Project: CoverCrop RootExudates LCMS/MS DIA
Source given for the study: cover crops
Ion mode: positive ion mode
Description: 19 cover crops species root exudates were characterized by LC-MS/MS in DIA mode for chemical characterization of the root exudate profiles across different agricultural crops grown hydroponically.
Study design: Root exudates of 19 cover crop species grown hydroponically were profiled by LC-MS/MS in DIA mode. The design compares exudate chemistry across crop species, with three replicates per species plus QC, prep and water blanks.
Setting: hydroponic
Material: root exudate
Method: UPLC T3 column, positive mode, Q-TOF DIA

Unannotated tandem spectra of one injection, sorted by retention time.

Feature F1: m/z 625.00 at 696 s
STRONG [above 25% of base peak]: m/z 201.0465 279.0929 413.3227 443.3332 545.2722
WEAK [below 25%]: m/z 98.9620 100.0759 283.2638 313.1674 457.3473 479.2635 525.3478 546.2764 612.5556

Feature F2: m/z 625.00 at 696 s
STRONG [above 25% of base peak]: m/z 201.0472 413.3226 443.3340 545.2730
WEAK [below 25%]: m/z 98.9620 100.0763 279.0939 282.2220 283.2638 313.1671 457.3479 525.3491 546.2759 612.5573

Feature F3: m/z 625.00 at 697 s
STRONG [above 25% of base peak]: m/z 413.3233 443.3344 545.2736
WEAK [below 25%]: m/z 98.9617 100.0759 201.0469 279.0937 282.2221 313.1674 385.1788 427.2153 457.3499 525.3481 546.2770

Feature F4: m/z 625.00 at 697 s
STRONG [above 25% of base peak]: m/z 201.0466 413.3234 443.3342 545.2732
WEAK [below 25%]: m/z 98.9622 100.0763 279.0933 282.2223 301.2115 313.1677 427.2166 457.3484 525.3491 546.2758

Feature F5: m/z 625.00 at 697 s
STRONG [above 25% of base peak]: m/z 201.0462 279.0947 413.3247 443.3343 545.2731
WEAK [below 25%]: m/z 98.9619 100.0759 211.1126 282.2222 301.0761 313.1681 427.2159 457.3478 546.2753

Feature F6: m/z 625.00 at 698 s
STRONG [above 25% of base peak]: m/z 201.0469 443.3334 545.2735
WEAK [below 25%]: m/z 98.9622 100.0761 211.1118 279.0943 282.2217 301.0757 313.1676 413.3233 427.2156 457.3481 546.2761

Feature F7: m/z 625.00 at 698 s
STRONG [above 25% of base peak]: m/z 201.0465 279.0939 443.3344 545.2734
WEAK [below 25%]: m/z 100.0759 211.1118 282.2227 301.0752 313.1677 413.3234 457.3495 525.3525 546.2764 620.4114

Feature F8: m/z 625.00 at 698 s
STRONG [above 25% of base peak]: m/z 100.0759 201.0464 211.1119 279.0936 301.0761 413.3236 443.3336 457.3503 525.3473 545.2736 598.3971 603.4447 620.4113 620.9105

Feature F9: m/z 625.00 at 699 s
STRONG [above 25% of base peak]: m/z 98.9619 100.0757 201.0471 211.1122 279.0934 413.3233 443.3342 457.3497 525.3499 545.2739 598.3976 603.4445 620.4087 620.9116

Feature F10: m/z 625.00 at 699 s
STRONG [above 25% of base peak]: m/z 100.0761 201.0465 279.0941 399.2102 413.3239 443.3348 457.3488 525.3480 545.2726 598.3948 598.8998 603.4440 620.4091 620.9127

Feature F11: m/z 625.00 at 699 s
STRONG [above 25% of base peak]: m/z 98.9618 100.0764 201.0469 279.0946 399.2102 413.3236 443.3334 457.3491 525.3477 598.3971 603.4451 620.4092 620.9119 621.4106

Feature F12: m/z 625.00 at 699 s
STRONG [above 25% of base peak]: m/z 98.9612 100.0758 201.0462 279.0937 399.2092 413.3228 443.3339 457.3493 525.3477 598.3950 598.8997 603.4437 620.4098 620.9120
